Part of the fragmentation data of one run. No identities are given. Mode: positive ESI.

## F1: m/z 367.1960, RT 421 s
160.970/8, 165.137/9, 170.125/11, 209.136/10, 261.230/12, 275.095/14, 294.291/9, 312.193/10, 334.176/11, 367.197/100

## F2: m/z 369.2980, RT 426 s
124.085/8, 134.103/6, 213.136/7, 283.160/6, 307.188/7, 311.153/5, 321.201/6, 324.260/6, 339.222/6, 369.296/100

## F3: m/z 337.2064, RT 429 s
129.967/26, 146.965/25, 190.016/26, 191.002/25, 193.075/24, 225.046/33, 248.073/26, 293.277/27, 335.161/29, 337.207/100

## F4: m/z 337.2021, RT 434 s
166.132/41, 169.028/31, 183.002/28, 213.048/28, 253.066/28, 267.088/100, 269.168/35, 278.905/42, 296.095/32, 320.301/31

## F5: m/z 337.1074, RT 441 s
97.100/6, 125.091/4, 135.002/4, 142.158/6, 146.113/4, 154.045/4, 223.091/5, 236.233/3, 293.288/4, 337.107/100

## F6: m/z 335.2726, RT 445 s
149.015/77, 179.874/49, 205.144/51, 214.874/44, 277.182/58, 308.900/100, 333.158/37, 333.274/63, 335.275/51

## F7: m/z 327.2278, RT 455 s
128.148/7, 140.069/7, 167.145/5, 195.179/7, 213.187/17, 265.259/7, 266.209/9, 282.134/9, 311.307/8, 327.230/100

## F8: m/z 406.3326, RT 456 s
97.101/6, 162.117/8, 173.059/5, 184.070/9, 267.159/8, 339.224/10, 360.324/13, 361.331/14, 399.330/5, 406.328/100

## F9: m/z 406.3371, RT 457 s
184.072/17, 264.261/8, 307.821/11, 339.221/22, 340.231/11, 345.058/8, 357.227/11, 360.324/9, 367.160/8, 406.333/100

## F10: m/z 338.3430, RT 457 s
80.947/85, 130.995/93, 143.925/100, 156.990/70, 164.913/63, 167.038/88, 184.072/60, 184.889/75, 199.020/60, 301.914/57

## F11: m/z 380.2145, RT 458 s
143.988/19, 153.022/19, 189.001/18, 191.003/36, 217.042/22, 337.169/23, 339.188/100, 340.189/18, 357.198/33, 359.191/19

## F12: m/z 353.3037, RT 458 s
75.024/12, 85.083/8, 93.041/7, 99.120/7, 107.055/7, 109.074/7, 125.132/8, 281.246/8, 331.299/17, 353.302/100

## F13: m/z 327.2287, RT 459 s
90.978/8, 95.019/7, 121.108/9, 182.164/9, 189.015/11, 248.240/11, 265.254/9, 266.255/12, 325.166/11, 327.229/100

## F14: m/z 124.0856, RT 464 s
83.059/4, 84.962/6, 115.958/4, 116.972/10, 124.086/100

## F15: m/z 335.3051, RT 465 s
137.106/4, 139.085/13, 179.117/4, 184.072/8, 312.101/5, 317.255/4, 317.296/12, 318.307/6, 333.242/4, 335.306/100

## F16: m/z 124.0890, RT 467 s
116.968/4, 124.087/100

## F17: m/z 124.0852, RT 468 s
83.060/13, 96.983/7, 98.960/4, 108.062/5, 115.962/5, 116.963/4, 124.087/100

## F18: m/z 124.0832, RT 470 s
84.046/6, 124.087/100

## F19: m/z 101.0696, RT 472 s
88.083/6, 97.028/6, 98.009/7, 101.070/100

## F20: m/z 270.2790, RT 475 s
85.027/5, 111.114/7, 122.964/8, 211.046/8, 222.891/6, 226.114/6, 238.886/5, 254.144/5, 254.220/11, 270.282/100

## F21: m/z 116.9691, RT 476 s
92.947/100, 116.970/46

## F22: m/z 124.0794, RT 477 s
83.059/100, 115.965/46, 116.974/42

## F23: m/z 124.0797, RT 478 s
115.963/100, 116.961/23

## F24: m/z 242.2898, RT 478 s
85.098/5, 116.974/7, 201.104/8, 225.178/5, 242.286/100

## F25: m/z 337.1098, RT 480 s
137.133/6, 171.075/6, 175.142/8, 278.809/7, 308.909/6, 313.115/5, 317.296/14, 334.130/5, 335.310/17, 337.106/100

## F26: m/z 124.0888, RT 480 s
81.056/5, 83.060/5, 107.058/7, 116.970/11, 124.087/100

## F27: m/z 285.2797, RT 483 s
97.063/14, 99.115/10, 108.078/10, 109.101/12, 201.183/16, 230.880/10, 261.820/14, 266.260/20, 279.907/26, 285.276/100

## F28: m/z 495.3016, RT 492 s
92.039/9, 128.951/9, 184.891/10, 184.983/8, 226.956/14, 268.817/8, 283.167/10, 284.819/9, 493.344/11, 495.294/100

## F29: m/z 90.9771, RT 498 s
88.004/100

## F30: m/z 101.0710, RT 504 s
98.004/11, 101.071/100

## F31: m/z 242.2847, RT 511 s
83.086/7, 85.102/8, 90.973/12, 165.123/7, 183.096/7, 184.889/15, 197.157/6, 203.049/7, 242.287/100

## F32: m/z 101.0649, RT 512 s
83.085/100

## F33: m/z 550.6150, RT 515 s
117.958/27, 158.963/30, 290.993/34, 298.348/100, 384.732/36, 390.228/29, 480.972/34, 529.479/28, 530.558/42, 548.596/35

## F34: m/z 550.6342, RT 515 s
159.975/5, 184.898/4, 286.806/4, 298.348/16, 299.097/4, 417.246/6, 448.683/4, 507.016/4, 526.402/5, 550.631/100

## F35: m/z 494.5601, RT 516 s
242.853/8, 270.888/5, 284.806/11, 303.823/5, 427.868/5, 446.703/5, 454.975/5, 457.002/6, 475.282/6, 494.564/100

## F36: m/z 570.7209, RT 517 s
226.956/15, 284.811/10, 287.225/10, 300.803/22, 482.275/9, 542.393/10, 556.713/13, 566.520/12, 568.572/19, 570.716/100

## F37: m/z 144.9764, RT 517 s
100.950/4, 104.043/7, 117.976/3, 118.969/4, 121.966/100, 123.965/5, 131.960/11, 132.962/2

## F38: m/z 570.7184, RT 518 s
184.888/12, 215.146/8, 243.254/9, 262.194/8, 287.826/10, 302.705/9, 353.810/10, 566.643/9, 568.575/19, 570.722/100

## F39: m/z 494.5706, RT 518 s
155.010/6, 158.968/9, 190.009/6, 226.952/7, 284.804/8, 396.877/8, 435.813/7, 441.339/7, 490.098/10, 494.566/100

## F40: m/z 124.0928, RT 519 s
74.934/100, 115.960/87, 116.967/84

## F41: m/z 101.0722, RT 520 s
82.062/7, 97.012/7, 98.008/6, 101.070/100

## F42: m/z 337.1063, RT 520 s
125.027/8, 133.074/9, 152.005/7, 169.039/7, 191.902/8, 239.237/5, 262.184/5, 292.045/6, 303.304/6, 337.104/100

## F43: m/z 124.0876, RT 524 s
83.054/1, 115.960/1, 124.087/100

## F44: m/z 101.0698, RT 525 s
83.086/5, 101.071/100

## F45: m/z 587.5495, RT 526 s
80.947/8, 107.964/7, 184.892/20, 301.165/9, 302.825/8, 352.801/14, 455.335/7, 560.624/8, 583.890/10, 587.555/100

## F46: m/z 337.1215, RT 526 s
169.034/74, 172.085/93, 208.946/96, 225.085/67, 282.908/100, 299.099/59, 335.168/89

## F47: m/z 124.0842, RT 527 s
83.058/3, 84.042/1, 96.910/1, 102.957/1, 107.060/1, 116.975/1, 124.086/100

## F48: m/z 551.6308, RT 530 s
184.891/55, 190.896/44, 258.977/34, 260.314/30, 264.263/30, 282.273/44, 297.297/31, 298.346/100, 385.762/39, 504.658/33

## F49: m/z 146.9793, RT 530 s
101.075/6, 118.939/5, 121.950/4, 123.964/100, 124.968/5, 128.044/5, 130.960/4, 132.967/4, 133.959/4, 146.979/39

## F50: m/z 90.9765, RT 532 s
88.004/100

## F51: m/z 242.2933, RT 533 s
85.101/100, 107.968/24, 130.137/49, 158.965/54, 169.192/30, 197.993/29, 199.228/49, 210.063/32, 210.870/27, 223.133/29

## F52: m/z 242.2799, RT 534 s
90.978/68, 123.107/100, 131.071/34, 182.116/66, 184.886/57, 201.128/36, 202.103/43, 214.997/55

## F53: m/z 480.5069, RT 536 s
90.978/8, 95.084/8, 140.949/9, 158.953/7, 226.957/16, 237.241/9, 315.149/7, 344.781/9, 375.671/10, 480.512/100

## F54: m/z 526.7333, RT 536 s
90.974/27, 184.886/9, 190.903/100, 191.871/9, 208.908/29, 218.916/15, 226.949/13, 346.793/13, 523.605/29, 524.333/20

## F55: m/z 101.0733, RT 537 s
100.504/10, 101.069/100, 101.509/8

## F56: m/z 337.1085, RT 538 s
90.977/7, 114.092/11, 121.098/6, 142.115/11, 143.977/6, 179.101/9, 214.872/6, 236.238/13, 335.302/20, 337.107/100

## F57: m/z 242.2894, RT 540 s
77.082/35, 85.099/83, 90.976/37, 115.963/100, 149.068/43, 159.094/41, 162.911/41, 168.071/35, 184.889/61, 195.133/59

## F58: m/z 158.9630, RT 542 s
90.976/100, 117.075/8, 135.971/9, 158.964/23

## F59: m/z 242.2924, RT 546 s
85.097/100, 90.972/59, 114.133/76, 125.055/51, 184.083/54, 184.886/61, 185.887/54, 201.061/54, 203.001/54, 213.111/46

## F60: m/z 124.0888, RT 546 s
78.054/1, 108.047/1, 115.965/2, 116.973/1, 124.086/100

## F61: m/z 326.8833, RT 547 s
90.976/100, 91.052/5, 158.936/7, 158.964/33, 176.975/6, 190.902/16, 208.911/6, 253.302/9, 257.891/5, 281.891/6

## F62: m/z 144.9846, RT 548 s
86.032/2, 117.982/2, 121.966/100, 122.974/1, 123.966/7, 127.976/1, 130.025/1, 131.962/11, 144.983/26

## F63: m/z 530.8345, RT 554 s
90.976/21, 158.966/23, 191.903/17, 192.897/12, 226.948/100, 240.093/7, 274.930/8, 362.933/7, 465.227/9, 487.811/11

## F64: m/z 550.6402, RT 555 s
80.947/37, 158.961/35, 216.923/96, 243.940/39, 252.882/60, 284.166/35, 296.333/52, 298.354/100, 394.831/37, 412.850/37

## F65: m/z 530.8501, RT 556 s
90.976/42, 152.008/11, 158.963/52, 190.903/20, 226.952/100, 342.773/11, 362.933/12, 448.709/14, 461.949/11, 530.852/13

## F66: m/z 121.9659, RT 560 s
80.937/9, 121.966/100

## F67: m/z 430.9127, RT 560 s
90.974/29, 158.944/12, 158.963/32, 182.891/11, 192.114/10, 222.977/16, 226.952/100, 318.840/10, 360.219/10, 429.279/31

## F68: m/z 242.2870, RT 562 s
90.966/5, 90.979/4, 100.115/4, 140.067/4, 142.941/4, 179.979/3, 184.889/12, 216.125/3, 221.085/6, 242.285/100

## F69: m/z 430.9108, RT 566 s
90.977/47, 158.964/32, 200.125/10, 226.896/14, 226.952/100, 252.870/9, 362.931/11, 364.956/14, 389.228/9, 429.309/12

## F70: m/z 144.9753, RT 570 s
102.063/1, 103.050/1, 104.045/2, 121.965/100, 122.958/1, 123.964/8, 131.961/11, 132.961/1, 134.983/1

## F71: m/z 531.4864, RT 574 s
90.976/34, 115.075/5, 158.964/33, 184.888/8, 191.014/5, 226.949/57, 365.109/5, 510.526/4, 529.408/5, 531.487/100

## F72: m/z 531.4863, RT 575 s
90.975/7, 104.012/4, 158.962/21, 184.890/4, 208.901/3, 226.952/39, 227.979/3, 362.936/3, 515.034/4, 531.488/100

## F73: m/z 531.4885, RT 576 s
90.976/9, 158.966/20, 226.952/55, 227.949/3, 299.130/3, 316.989/3, 362.921/7, 363.915/3, 397.965/3, 531.487/100

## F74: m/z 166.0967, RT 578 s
84.047/10, 109.074/6, 124.089/37, 150.129/6, 151.010/4, 166.095/100

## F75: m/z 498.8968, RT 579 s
90.974/16, 91.980/9, 148.005/15, 158.962/62, 226.950/100, 294.941/10, 362.925/16, 495.810/10, 496.344/12, 496.566/10

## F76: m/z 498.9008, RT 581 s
87.047/11, 158.963/47, 162.998/9, 175.116/11, 184.886/13, 226.951/100, 227.955/12, 285.014/9, 340.959/9, 497.370/16

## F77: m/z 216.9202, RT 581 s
80.950/100, 85.077/46, 90.981/49, 119.061/45, 133.027/38, 148.937/38, 163.102/28, 190.068/31, 200.068/31

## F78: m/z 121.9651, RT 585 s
121.966/100, 122.064/10, 122.098/21

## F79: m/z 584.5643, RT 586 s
184.887/17, 226.956/33, 234.038/16, 283.082/13, 298.306/42, 352.896/26, 566.566/38, 582.368/53, 582.873/82, 584.567/100

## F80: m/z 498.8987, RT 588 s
90.976/13, 158.964/67, 226.950/100, 294.940/8, 328.896/6, 349.154/8, 364.899/7, 430.993/6, 432.963/6, 457.026/6

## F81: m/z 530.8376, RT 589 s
90.975/7, 107.969/3, 158.965/25, 184.884/3, 226.134/3, 226.950/100, 262.929/3, 274.920/3, 326.877/8, 497.120/3

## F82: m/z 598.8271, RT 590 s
90.976/16, 158.964/49, 226.952/100, 227.958/11, 294.940/15, 362.926/38, 430.911/9, 464.910/7, 504.936/7, 530.758/7

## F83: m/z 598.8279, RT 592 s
90.975/25, 132.987/7, 158.964/34, 226.951/100, 294.946/20, 336.929/9, 362.926/41, 430.933/8, 504.925/9, 596.593/11

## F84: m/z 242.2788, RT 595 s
85.100/49, 107.967/100, 128.950/29, 141.947/29, 172.951/24, 195.026/26, 199.124/24, 210.886/22, 240.235/24

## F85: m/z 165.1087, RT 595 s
83.060/9, 121.075/11, 121.969/11, 122.069/20, 124.085/100, 125.071/10, 129.973/12, 146.953/9, 148.088/23, 165.110/33

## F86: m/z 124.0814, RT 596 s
97.060/49, 107.060/100

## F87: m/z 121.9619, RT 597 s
106.073/7, 121.965/100

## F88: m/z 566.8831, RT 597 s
140.070/10, 158.962/30, 163.004/11, 226.951/100, 294.944/19, 310.328/9, 362.927/79, 430.913/35, 497.991/12, 564.600/9

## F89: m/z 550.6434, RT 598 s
158.963/34, 226.949/32, 243.937/19, 263.149/17, 276.960/21, 277.924/19, 278.692/19, 298.350/100, 364.168/49, 486.264/25

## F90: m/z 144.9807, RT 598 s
121.966/100, 122.968/1, 123.966/6, 131.961/11, 144.982/25

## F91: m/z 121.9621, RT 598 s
94.052/10, 121.966/100

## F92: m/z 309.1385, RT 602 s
90.978/100, 140.984/78, 169.033/62, 175.954/46, 180.114/64, 184.893/48, 226.952/52, 265.026/52, 270.281/72, 307.160/54

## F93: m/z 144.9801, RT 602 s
103.954/1, 119.987/1, 121.965/100, 123.966/4, 131.961/11, 133.963/1, 144.981/23

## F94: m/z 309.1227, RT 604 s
87.973/61, 90.976/100, 158.965/48, 171.996/43, 172.979/52, 175.025/61, 191.067/68, 293.128/57, 307.154/57, 307.246/89

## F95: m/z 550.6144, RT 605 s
101.074/46, 148.984/46, 178.028/43, 195.015/40, 216.928/73, 282.281/63, 296.323/38, 298.350/79, 506.996/42, 534.529/100

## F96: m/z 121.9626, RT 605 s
105.069/12, 121.965/100

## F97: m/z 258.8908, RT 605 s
90.976/100, 105.003/18, 135.002/8, 155.966/10, 190.907/8, 190.984/7, 228.893/7, 230.132/5, 240.241/7, 241.263/10

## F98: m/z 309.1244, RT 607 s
82.940/36, 90.975/100, 156.141/29, 158.968/35, 172.976/27, 210.062/28, 228.875/32, 242.939/33, 268.307/33, 289.126/33

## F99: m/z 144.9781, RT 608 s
117.977/2, 121.966/100, 122.961/2, 123.856/1, 123.963/9, 131.961/11

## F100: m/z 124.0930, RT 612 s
83.056/100, 120.115/35

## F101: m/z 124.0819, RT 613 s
82.066/73, 83.046/100, 96.083/77, 121.960/86

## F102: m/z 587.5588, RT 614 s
87.978/10, 154.121/9, 197.016/8, 216.915/10, 226.951/20, 329.062/8, 337.926/9, 404.235/9, 584.392/10, 587.551/100

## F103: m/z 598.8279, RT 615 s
90.976/43, 158.961/21, 226.953/100, 294.934/11, 336.901/9, 362.925/42, 415.027/9, 430.914/16, 431.910/11, 596.618/11

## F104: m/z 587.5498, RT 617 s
90.976/17, 184.887/12, 216.923/19, 226.954/35, 254.155/12, 317.202/14, 352.900/16, 518.292/11, 554.349/13, 587.549/100

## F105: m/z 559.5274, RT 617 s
90.976/16, 184.891/10, 226.952/40, 235.961/8, 369.054/8, 422.892/11, 526.084/8, 557.440/10, 557.497/10, 559.519/100

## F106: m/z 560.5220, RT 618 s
90.976/23, 158.962/40, 161.021/17, 226.950/60, 238.931/12, 352.909/21, 357.179/12, 393.215/12, 557.387/14, 560.517/100

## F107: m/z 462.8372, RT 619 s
90.975/65, 158.966/47, 159.967/6, 178.991/4, 226.952/100, 260.007/5, 265.109/4, 284.974/5, 294.924/6, 460.258/5

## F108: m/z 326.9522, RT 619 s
90.975/100, 120.983/4, 158.963/55, 186.218/7, 190.902/4, 220.872/5, 235.914/4, 261.069/6, 261.121/6, 325.218/6

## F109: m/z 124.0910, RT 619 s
83.060/100, 84.042/27, 107.055/31

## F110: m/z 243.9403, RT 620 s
94.065/6, 127.967/9, 147.096/7, 158.967/10, 175.040/6, 188.073/10, 197.084/7, 238.885/8, 242.226/13, 242.285/100

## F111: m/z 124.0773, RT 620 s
83.061/100, 103.989/51

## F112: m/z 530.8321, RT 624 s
90.978/12, 156.000/3, 158.963/16, 159.002/3, 184.892/4, 226.953/100, 294.933/3, 321.178/3, 362.926/4, 379.206/3

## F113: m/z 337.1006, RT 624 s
135.002/100, 175.007/53, 268.850/55, 268.995/45, 269.224/66, 295.173/64, 314.936/51, 317.085/40, 335.216/72, 335.335/45

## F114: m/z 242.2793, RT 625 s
85.100/24, 107.966/100, 172.977/77, 181.841/32, 233.898/28

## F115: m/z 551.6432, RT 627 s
90.974/35, 140.975/35, 265.256/24, 298.344/100, 299.352/33, 457.782/23, 536.526/24, 548.559/46, 549.142/26, 549.554/55

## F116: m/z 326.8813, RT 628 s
90.950/5, 90.976/100, 91.979/3, 154.059/3, 158.965/33, 159.970/4, 261.884/7, 279.904/4, 301.162/4, 310.103/4

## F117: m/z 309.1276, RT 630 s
90.974/100, 105.071/51, 106.948/40, 155.955/58, 159.964/51, 195.977/44, 241.006/51, 264.942/49, 307.007/42, 307.148/47

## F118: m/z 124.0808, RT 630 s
83.059/100, 107.060/79, 108.065/86

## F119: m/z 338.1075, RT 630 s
101.073/15, 135.006/25, 158.969/21, 162.133/13, 205.050/13, 205.157/14, 269.004/17, 269.078/16, 270.974/14, 338.107/100

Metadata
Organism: Homo sapiens
Instrument: impact
Method: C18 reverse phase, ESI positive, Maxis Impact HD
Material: feces
Time: day 6
Clinical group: healthy
Extract: ethanol-water (9:1)
Study: Malawi Legume Study
